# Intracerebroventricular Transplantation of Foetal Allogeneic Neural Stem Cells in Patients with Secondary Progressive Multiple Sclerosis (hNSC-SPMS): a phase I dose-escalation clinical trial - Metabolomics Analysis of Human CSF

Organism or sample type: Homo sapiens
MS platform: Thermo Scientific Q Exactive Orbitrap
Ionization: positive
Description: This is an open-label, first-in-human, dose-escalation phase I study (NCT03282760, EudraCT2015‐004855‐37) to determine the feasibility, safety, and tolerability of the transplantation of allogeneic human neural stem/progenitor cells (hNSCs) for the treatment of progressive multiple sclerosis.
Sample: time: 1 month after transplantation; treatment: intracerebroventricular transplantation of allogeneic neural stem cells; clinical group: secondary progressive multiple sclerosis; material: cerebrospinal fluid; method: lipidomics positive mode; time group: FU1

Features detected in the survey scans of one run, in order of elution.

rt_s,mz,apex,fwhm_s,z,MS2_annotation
137,535.1994,4.5e5,5,-,
137,522.2042,4.1e5,5,-,
139,489.1460,1.2e6,10,1,
139,501.0860,1.1e6,6,1,
139,507.0949,9.8e5,6,1,
139,545.1202,7.1e5,7,1,
139,432.0863,4.0e5,11,-,
141,480.1570,3.8e7,7,1,
141,463.1302,3.7e7,7,1,
141,505.1772,9.7e6,7,1,
141,485.1123,5.6e6,6,1,
141,415.0363,3.5e6,7,1,
141,430.0888,2.3e6,10,-,
141,523.1880,2.0e6,7,1,
141,690.1397,1.8e6,11,1,
141,547.2242,1.1e6,7,1,
141,359.0283,9.6e5,9,1,
141,484.1512,9.2e5,6,-,
141,447.0994,8.1e5,9,1,
141,433.1377,8.1e5,6,1,
141,467.1241,7.3e5,7,1,
141,475.0942,6.8e5,7,1,
141,486.1460,6.5e5,7,1,
141,341.0165,6.0e5,10,1,
141,487.1669,4.7e5,7,1,
141,391.0905,3.9e5,7,1,
141,605.1777,3.8e5,7,-,
141,401.0753,3.7e5,9,1,
142,642.2094,2.5e6,7,1,
142,649.1232,2.1e6,7,1,
142,577.1256,6.6e5,6,1,
143,628.1942,1.8e8,6,1,
143,669.2203,2.0e7,7,1,
143,633.1493,7.5e6,6,1,
143,611.1678,7.3e6,6,1,
143,593.1573,4.9e6,6,1,
143,656.2253,2.0e6,7,1,
143,391.1078,5.0e5,10,1,
143,242.0727,3.7e5,6,-,
144,776.2313,1.9e6,5,1,
144,818.2579,6.5e5,5,1,
146,284.2946,6.2e5,13,1,
149,568.1914,1.9e7,6,1,
149,519.1388,5.3e6,6,1,
149,609.2181,2.3e6,5,1,
149,614.1427,1.4e6,8,1,
149,573.1467,5.5e5,6,1,
149,551.1651,4.0e5,6,1,
149,596.2231,3.6e5,6,1,
151,635.1288,1.4e6,8,1,
151,523.0974,1.0e6,6,1,
151,672.1975,4.4e5,5,-,
152,630.1737,7.7e6,6,1,
152,391.2840,7.4e6,10,1,
152,413.2661,1.5e6,11,1,
152,149.0233,1.5e6,10,1,
152,595.1364,1.4e6,8,1,
152,279.1590,1.1e6,10,1,
152,191.0703,7.8e5,10,1,C11H11O3+
152,209.0809,7.7e5,10,1,
152,583.1546,7.2e5,6,1,
152,449.3374,6.3e5,21,1,
152,655.1940,4.9e5,8,1,
152,167.0339,4.4e5,11,-,
152,613.1462,3.9e5,6,-,
153,702.2131,3.5e7,5,1,
153,743.2393,1.1e7,8,1,
153,707.1681,1.1e6,5,1,
153,667.1760,6.1e5,5,1,
153,371.3155,5.8e5,9,1,
153,730.2444,5.4e5,6,1,
153,478.3891,4.7e5,9,1,
153,723.1422,4.5e5,6,1,
154,690.1397,1.1e6,6,1,
158,688.1604,3.2e5,6,1,
160,642.2103,4.0e6,6,1,
160,338.3417,3.1e6,9,1,
160,683.2367,1.3e6,6,1,
160,631.1938,3.9e5,30,1,
162,776.2320,2.5e6,6,1,
162,817.2584,2.0e6,6,1,
166,762.1800,6.1e5,12,1,
184,244.1395,1.2e6,68,1,
188,200.0596,6.3e5,51,-,
189,203.1129,1.6e6,46,1,
189,263.1705,1.0e6,46,1,
189,260.1171,3.7e5,52,1,
191,663.4538,4.1e5,8,1,
191,345.1247,3.9e5,38,-,
191,721.5069,3.5e5,8,1,
195,219.0906,4.4e5,48,1,
212,399.1778,3.2e5,83,-,
225,419.2428,4.0e5,87,-,
226,256.2634,1.2e6,86,-,C16H34NO+
226,284.2948,7.6e5,87,-,
226,183.1857,6.3e5,91,1,C11H23N2+
257,209.1172,1.6e6,91,-,C12H17O3+
257,191.1067,4.6e5,91,1,
262,202.0925,4.1e5,52,1,
273,436.2694,9.5e5,87,1,
273,484.2695,8.4e5,85,1,C28H38NO6+
273,478.3165,5.8e5,91,-,
273,466.2590,4.3e5,87,-,C28H36NO5+
277,359.2047,4.2e5,102,-,
281,376.2118,2.1e6,89,1,Bisphenol A (2;3-dihydroxypropyl) glycidyl ether; C21H26O5 [M+NH4]+
281,358.2013,1.8e6,102,-,C21H28NO4+
281,197.2013,9.1e5,99,-,C12H25N2+
281,418.2587,7.2e5,98,1,C24H36NO5+
282,394.2224,2.5e6,89,1,C21H28O6 [M+NH4]+
282,377.1959,3.7e5,90,-,
286,219.0906,9.9e5,7,1,
286,260.1172,6.4e5,7,1,
286,132.1384,6.1e5,40,1,C7H18NO+
286,345.1247,5.9e5,5,1,
286,279.1482,4.4e5,7,1,
286,361.1022,4.3e5,5,1,
287,203.1129,2.6e6,7,1,
287,184.0821,1.8e6,7,1,
287,263.1705,1.6e6,7,1,
287,244.1396,1.3e6,7,1,
287,200.0596,1.1e6,7,1,
287,199.9993,5.8e5,8,-,
287,219.0303,4.5e5,7,-,
289,199.0014,1.5e6,7,1,
289,139.9880,7.1e5,7,-,
289,218.0324,5.6e5,7,1,
289,181.0146,4.3e5,7,-,
289,159.0190,4.3e5,7,-,
